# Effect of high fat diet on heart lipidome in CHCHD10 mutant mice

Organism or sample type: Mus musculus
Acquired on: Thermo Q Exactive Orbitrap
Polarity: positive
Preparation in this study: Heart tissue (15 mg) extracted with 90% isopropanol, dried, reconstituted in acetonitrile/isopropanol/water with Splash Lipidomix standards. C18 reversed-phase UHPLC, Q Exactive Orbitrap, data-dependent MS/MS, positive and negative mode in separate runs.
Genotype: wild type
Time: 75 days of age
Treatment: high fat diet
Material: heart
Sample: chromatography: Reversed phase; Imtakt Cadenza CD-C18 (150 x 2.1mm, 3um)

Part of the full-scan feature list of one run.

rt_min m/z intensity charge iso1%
19.32 822.6357 2.1e7 1 51
19.32 860.6124 1.3e7 1 56
19.34 838.6308 9.6e8 1 53
19.34 546.5241 2.5e7 1 40
19.34 564.5346 2.0e7 1 43
19.36 862.6302 3.0e7 1 53
19.40 794.5686 4.6e8 1 52
19.40 653.5499 6.2e6 1 44
19.42 816.5507 1.7e7 1 52
19.44 770.5686 3.3e7 1 48
19.44 864.6457 1.5e7 1 58
19.50 820.6196 1.1e7 1 59
19.52 772.6204 1.5e7 1 54
19.54 634.5399 4.5e7 1 46
19.54 782.5673 7.7e6 - -
19.55 752.5584 4.1e8 1 47
19.55 663.4528 2.0e8 1 48
19.55 764.5730 1.0e8 1 54
19.55 750.5585 4.5e7 1 51
19.55 680.4795 3.4e7 1 45
19.55 1187.7492 3.3e7 1 67
19.55 599.5029 2.1e7 1 38
19.55 774.5410 1.1e7 1 53
19.55 1169.7376 1.1e7 1 65
19.55 784.5800 6.7e6 1 37
19.55 918.6847 6.5e6 1 57
19.57 762.5999 6.7e8 1 47
19.57 702.5425 2.3e7 1 47
19.59 779.5772 5.4e7 1 31
19.65 788.6154 3.5e9 1 49
19.71 759.6368 5.4e8 1 50
19.73 536.6123 2.7e7 1 39
19.73 826.5712 6.2e6 - -
19.75 781.6203 8.9e6 1 56
19.77 811.6668 1.6e8 1 52
19.78 796.5833 9.3e7 1 53
19.80 814.6303 4.2e8 1 50
19.80 755.5776 8.0e6 1 29
19.82 728.5579 4.2e7 1 44
19.82 780.5896 1.8e7 1 41
19.84 785.6524 1.3e8 1 53
19.86 658.5398 2.4e7 1 44
19.86 515.4126 1.3e7 1 33
19.86 532.4391 1.0e7 1 31
19.88 537.5350 1.2e8 1 38
19.88 638.6552 2.8e7 1 42
19.88 624.6397 1.1e7 1 48
19.88 807.6340 6.8e6 1 57
19.90 684.5554 2.4e7 1 50
19.90 822.6342 6.1e6 1 54
19.94 844.6438 7.1e6 1 58
20.02 778.5739 4.5e7 1 50
20.02 800.5551 8.3e6 1 51
20.04 874.6673 1.1e7 1 55
20.04 720.5533 9.7e6 1 40
20.10 746.5691 9.3e7 1 47
20.13 824.6512 1.1e7 1 52
20.13 848.6515 9.3e6 1 60
20.15 831.6938 2.0e7 1 54
20.19 802.6307 4.7e7 1 50
20.19 761.6517 1.3e7 1 48
20.21 684.2024 7.7e7 1 65
20.21 840.6461 1.4e7 1 56
20.21 772.5845 9.9e6 1 45
20.23 634.5401 1.8e7 1 44
20.23 866.6619 1.1e7 1 50
20.23 746.6047 7.4e6 1 51
20.25 665.5110 8.9e6 1 44
20.25 772.6209 7.5e6 - -
20.25 805.6767 6.6e6 1 50
20.27 660.5557 4.0e7 1 44
20.29 773.6526 1.0e8 1 49
20.29 1189.7650 1.3e7 1 73
20.29 830.6049 8.7e6 1 57
20.29 584.5246 6.6e6 1 39
20.31 686.5711 2.0e7 1 50
20.37 804.5889 8.3e7 1 51
20.37 850.6671 7.0e6 1 60
20.39 780.5893 6.9e7 1 50
20.39 799.6677 5.2e7 1 53
20.39 748.6207 3.1e7 1 47
20.39 826.5708 1.1e7 1 54
20.41 802.5716 9.0e6 1 53
20.45 824.6514 8.3e6 1 52
20.47 548.5399 1.3e8 1 41
20.47 1154.0753 1.7e7 1 82
20.47 1181.0387 7.8e6 1 77
20.47 774.6336 7.0e6 1 55
20.47 1132.0935 6.2e6 1 77
20.47 604.5062 6.0e6 1 37
20.49 566.5504 1.1e8 1 41
20.49 610.5400 6.7e7 1 43
20.49 588.5321 3.5e7 1 40
20.49 575.5027 1.0e7 1 41
20.51 615.4953 2.1e7 1 40
20.53 337.2732 1.1e7 1 24
20.54 636.5556 1.6e8 1 44
20.54 601.5183 1.6e7 1 43
20.54 619.5290 1.1e7 1 44
20.54 339.2889 7.6e6 1 27
20.56 641.5105 4.8e7 1 44
20.56 657.4845 1.3e7 1 40
20.58 782.6025 1.3e7 1 51
20.60 592.5658 4.1e7 1 44
20.60 574.5552 4.0e7 1 43
20.60 614.5478 1.8e7 1 44
20.66 838.6286 6.5e6 1 53
20.68 816.6461 8.5e7 1 53
20.68 802.5716 6.1e6 1 49
20.70 813.6833 5.1e8 1 54
20.70 780.5895 3.9e7 1 51
20.70 730.5737 1.2e7 1 45
20.70 842.6617 6.1e6 1 54
20.72 790.6309 6.8e7 1 49
20.72 835.6644 4.9e7 1 52
20.72 851.6380 6.2e6 1 48
20.80 605.5840 8.3e7 1 42
20.80 570.5467 2.6e7 1 38
20.80 346.3329 1.1e7 1 22
20.80 299.2577 9.3e6 1 18
20.80 626.5131 9.3e6 1 38
20.80 825.6231 7.2e6 1 47
20.82 787.6682 6.1e8 1 51
20.82 809.6496 5.8e7 1 53
20.82 610.5393 2.9e7 1 39
20.99 686.5714 3.9e7 1 47
20.99 691.5265 1.9e7 1 48
20.99 707.5004 6.3e6 1 43
21.01 564.6439 1.7e7 1 41
21.03 758.2211 4.1e7 1 74
21.03 662.5714 9.1e6 1 45
21.03 562.5557 8.8e6 1 41
21.03 580.5660 8.2e6 1 42
21.05 688.5861 1.8e7 1 45
21.05 693.5415 8.5e6 1 50
21.11 565.5667 8.3e7 1 41
21.11 666.6868 2.2e7 1 49
21.11 652.6712 1.1e7 1 43
21.21 789.6828 7.1e6 1 49
21.27 823.6651 1.1e7 1 51
21.29 801.6834 8.1e7 1 49
21.31 667.5262 3.3e7 1 45
21.31 591.4954 8.1e6 1 38
21.31 645.5441 7.5e6 1 46
21.31 683.4998 6.7e6 1 47
21.33 662.5710 8.9e7 1 46
21.33 586.5402 9.8e6 - -
21.33 688.5865 9.5e6 1 51
21.33 633.4851 6.4e6 1 46
21.33 341.3045 6.2e6 1 23
21.35 612.5558 8.6e7 1 42
21.35 617.5108 3.4e7 1 41
21.35 577.5184 2.4e7 1 44
21.35 313.2732 1.3e7 1 20
21.37 339.2889 3.1e7 1 23
21.39 638.5713 1.4e8 1 45
21.39 603.5340 2.4e7 1 44
21.39 776.6517 6.3e6 1 48
21.41 643.5263 4.7e7 1 45
21.41 659.5004 9.3e6 1 45
21.41 698.2540 8.5e6 1 62
21.47 669.5418 7.9e6 1 46
21.49 664.5865 2.3e7 1 46
21.51 576.5711 8.0e7 1 42
21.51 594.5816 7.9e7 1 43
21.51 616.5634 2.8e7 1 42
21.53 646.6124 2.4e7 1 49
21.53 628.6021 1.6e7 1 49
21.53 668.5942 9.1e6 1 49
21.61 620.5971 3.1e7 1 44
21.61 602.5864 2.4e7 1 44
21.61 642.5791 1.2e7 1 44
21.67 832.2389 1.0e7 1 75
21.69 815.6993 2.8e8 1 53
21.69 837.6802 4.0e7 1 53
21.91 608.5976 1.3e7 1 42
21.91 590.5871 1.2e7 1 43
21.91 690.6028 8.9e6 1 47
21.91 630.5794 7.5e6 1 37
21.95 772.2733 1.1e7 1 77
21.99 634.6131 1.3e7 1 47
21.99 616.6024 9.6e6 1 47
21.99 656.5949 6.6e6 1 44
22.01 592.6754 3.6e7 1 46
22.01 593.5980 1.9e7 1 43
22.07 680.5818 1.5e7 1 46
22.09 706.5972 1.2e7 1 51
22.11 666.6023 2.3e7 1 45
22.11 671.5576 7.0e6 1 46
22.11 619.5268 6.7e6 1 38
22.13 640.5869 6.0e7 1 44
22.13 645.5421 2.1e7 1 43
22.13 605.5498 1.4e7 1 44
22.13 614.5714 1.1e7 1 43
22.13 341.3045 8.5e6 1 25
22.13 339.2889 7.1e6 1 24
22.17 648.6280 7.0e7 1 47
22.17 670.6097 2.1e7 1 48
22.19 630.6176 5.2e7 1 46
22.23 644.5943 1.8e7 1 42
22.25 622.6128 9.1e7 1 43
22.25 604.6023 7.7e7 1 44
22.30 846.2915 9.9e6 1 80
22.36 744.5916 3.4e7 1 55
22.36 727.5652 2.5e7 1 56
22.46 647.5009 5.9e7 1 47
22.46 814.6695 1.9e7 1 53
22.46 668.6539 6.1e6 1 49
22.50 636.6285 4.3e7 1 46
22.50 618.6178 3.5e7 1 47
22.54 647.4583 2.3e8 1 46
22.54 623.5029 1.1e7 1 51
22.56 682.5972 2.5e7 1 52
22.56 708.6126 2.4e7 1 52
22.58 798.6388 9.3e6 1 61
22.58 920.3104 7.4e6 1 87
22.62 599.5031 2.9e8 1 44
22.62 694.6337 6.2e6 1 48
22.66 668.6179 1.1e7 1 44
22.68 625.5184 2.7e7 1 48
22.68 642.6027 7.3e6 1 42
22.73 650.6438 8.3e7 1 48
22.73 632.6333 6.3e7 1 46
22.83 601.5181 1.2e8 1 40
22.87 627.5340 3.2e7 1 52
22.89 649.5183 1.3e7 1 48
22.95 736.6442 1.1e7 1 54
22.97 710.6287 1.3e7 1 54
22.97 762.6600 6.5e6 1 51
22.99 788.6754 6.8e6 1 52
23.01 575.5030 6.1e6 1 37
23.05 854.7034 1.2e7 - -
23.05 399.2525 8.7e6 1 30
23.05 896.7471 8.6e6 1 78
23.05 523.3779 8.5e6 1 52
23.05 853.6808 7.9e6 - -
23.07 812.6538 1.6e9 1 59
23.07 795.6279 7.9e8 1 58
23.07 855.6816 2.3e7 1 64
23.07 882.7321 2.1e7 1 68
23.07 839.6647 1.9e7 1 52
23.07 713.5496 1.8e7 1 64
23.07 645.4870 1.6e7 1 50
23.07 535.3778 1.5e7 1 40
23.07 603.4401 1.3e7 1 56
23.07 467.3151 1.3e7 1 35
23.07 868.7160 1.3e7 1 55
23.07 577.4249 1.1e7 1 41
23.07 817.6089 1.1e7 1 57
23.07 591.4406 9.6e6 1 36
23.07 509.3624 8.7e6 1 41
23.07 671.5027 8.7e6 1 53
23.07 441.2995 8.2e6 1 36
23.07 455.3151 8.0e6 1 31
23.09 659.5023 8.7e6 1 48
23.16 648.7373 7.2e6 1 46
23.16 1056.8338 7.2e6 1 74
23.20 603.5342 2.0e7 1 45
23.20 629.5491 6.2e6 1 44
23.24 992.7690 8.2e6 1 70
23.24 942.7531 6.3e6 1 69
23.28 764.6754 3.2e7 1 55
23.28 738.6598 1.1e7 1 49
23.30 790.6910 3.4e7 1 57
23.34 816.7062 3.9e7 1 58
23.36 577.5187 9.6e6 1 40
23.38 866.7224 7.9e6 1 69
23.38 840.7064 6.1e6 1 65
23.40 842.7218 4.7e7 1 59
23.42 868.7375 5.4e7 1 63
23.42 892.7377 1.9e7 1 59
23.44 894.7527 8.2e7 1 63
23.44 918.7532 2.4e7 1 65
23.44 798.6746 6.4e6 1 54
23.46 944.7685 7.3e7 1 68
23.48 994.7842 1.4e7 1 68
23.50 968.7687 2.4e7 1 76
23.56 880.7161 2.4e8 1 66
23.56 863.6899 8.6e7 1 65
23.56 766.6907 3.1e7 1 55
23.56 740.6750 7.1e6 1 42
23.58 792.7062 9.6e7 1 54
23.58 996.7989 1.7e7 1 74
23.60 818.7218 1.5e8 1 56
23.60 970.7833 4.1e7 1 74
23.64 844.7374 2.6e8 1 61
23.66 901.7239 1.3e7 1 65
23.66 875.7082 8.2e6 1 58
23.66 928.8306 7.2e6 1 74
23.68 896.7684 6.3e8 1 63
23.68 870.7530 3.9e8 1 63
23.68 980.8624 1.6e7 1 63
23.68 954.8465 1.1e7 - -
23.68 966.8472 1.1e7 1 61
23.68 940.8305 7.6e6 - -
23.70 946.7838 2.0e8 1 70
23.72 920.7684 2.2e8 1 65
23.72 973.8028 3.1e7 - -
23.74 951.7388 6.3e6 1 68
23.76 806.7223 9.5e6 1 49
23.78 832.7379 1.3e7 1 69
23.80 948.7993 2.1e8 1 66
23.80 972.7992 4.5e7 - -
23.80 858.7533 2.4e7 1 58
23.80 998.8149 2.4e7 1 65
23.80 884.7689 2.1e7 1 68
23.80 953.7537 6.0e6 1 71
23.82 922.7838 4.3e8 1 66
23.82 927.7388 1.2e7 1 70
23.82 1007.8812 6.7e6 - -
23.82 992.8626 6.4e6 - -
23.86 794.7222 1.0e8 1 60
23.86 851.7092 9.7e6 1 54
23.88 930.8465 2.6e7 1 62
23.88 768.7065 1.5e7 1 60
23.88 904.8301 1.5e7 1 59
23.88 890.8166 1.1e7 1 61
23.88 549.4876 8.3e6 1 33
23.90 846.7534 8.8e8 1 60
23.90 820.7377 3.7e8 1 57
23.90 916.8318 2.1e7 1 61
23.90 601.5186 1.7e7 - -
23.90 575.5031 1.4e7 1 41
23.90 573.4874 6.9e6 1 40
23.92 982.8780 4.9e7 1 68
23.92 928.8321 1.1e7 1 68
23.92 547.4714 6.1e6 1 41
23.94 898.7843 1.9e9 1 64
23.94 872.7690 1.7e9 1 62
23.94 881.7577 9.4e6 1 68
23.96 956.8619 4.5e7 1 74
23.96 942.8464 3.8e7 1 64
23.96 968.8629 3.4e7 1 75
23.96 877.7245 2.4e7 1 50
23.96 903.7396 2.3e7 1 60
23.96 954.8445 9.8e6 1 76
23.96 855.7419 7.8e6 1 68
23.98 1000.8291 1.2e7 - -
23.98 599.5029 1.1e7 - -
23.98 927.7401 7.5e6 - -
24.00 974.8148 3.7e7 1 74
24.00 1006.8784 9.9e6 - -
24.00 914.8138 7.7e6 - -
24.04 808.7377 1.3e7 1 55
24.06 860.7691 8.0e7 1 60
24.06 834.7536 4.2e7 1 56
24.06 1034.9092 7.3e6 1 69
24.08 950.8147 3.0e8 1 68
24.08 886.7846 8.1e7 1 64
24.08 912.7997 1.9e7 1 64
24.08 1001.8342 9.0e6 - -
24.10 924.7992 6.0e8 1 65
24.10 976.8301 4.9e7 1 63
24.10 1008.8926 1.4e7 1 63
24.10 929.7544 1.3e7 1 64
24.10 994.8777 1.0e7 1 79
24.10 955.7699 7.6e6 1 66
24.12 1002.8454 1.0e7 1 59
24.14 828.7903 8.8e6 - -
24.16 829.7973 1.9e8 1 60
24.16 970.8781 3.5e7 - -
24.16 549.4870 1.4e7 1 41
24.16 578.5219 8.3e6 1 47
24.16 906.8466 6.5e6 - -
24.18 822.7535 2.8e8 1 57
24.18 901.8956 1.0e7 - -
24.18 883.7724 8.4e6 1 89
24.18 901.7284 6.8e6 - -
24.20 900.7999 2.5e9 1 62
24.20 857.7590 1.2e7 1 64
24.20 875.7166 7.6e6 - -
24.22 874.7847 2.9e9 1 63
24.22 601.5184 4.2e7 1 37
24.22 796.7378 3.1e7 1 60
24.22 945.8658 3.1e7 - -
24.22 577.5191 2.1e7 - -
24.22 603.5341 1.5e7 1 49
24.24 575.5027 3.3e7 1 48
24.26 848.7690 1.1e9 1 60
24.26 958.8777 6.2e7 1 72
24.26 984.8942 4.6e7 1 72
24.26 971.8810 2.2e7 - -
24.26 874.6958 1.7e7 1 72
24.26 901.7104 9.7e6 - -
24.26 874.8553 8.9e6 1 86
24.26 551.5032 7.9e6 1 40
24.28 944.8626 4.6e7 - -
24.28 932.8617 3.0e7 1 70
24.28 918.8467 2.3e7 1 62
24.28 905.7553 1.8e7 1 69
24.28 874.7139 1.2e7 - -
24.30 879.7398 2.0e7 1 51
24.32 853.7251 7.8e6 - -
24.34 926.8149 2.9e8 1 64
24.34 1010.9088 6.3e6 1 68
24.38 952.8304 2.2e8 1 65
24.38 888.7999 1.5e8 1 63
24.38 862.7847 1.2e8 1 61
24.38 914.8151 4.6e7 1 62
24.38 836.7690 4.4e7 1 56
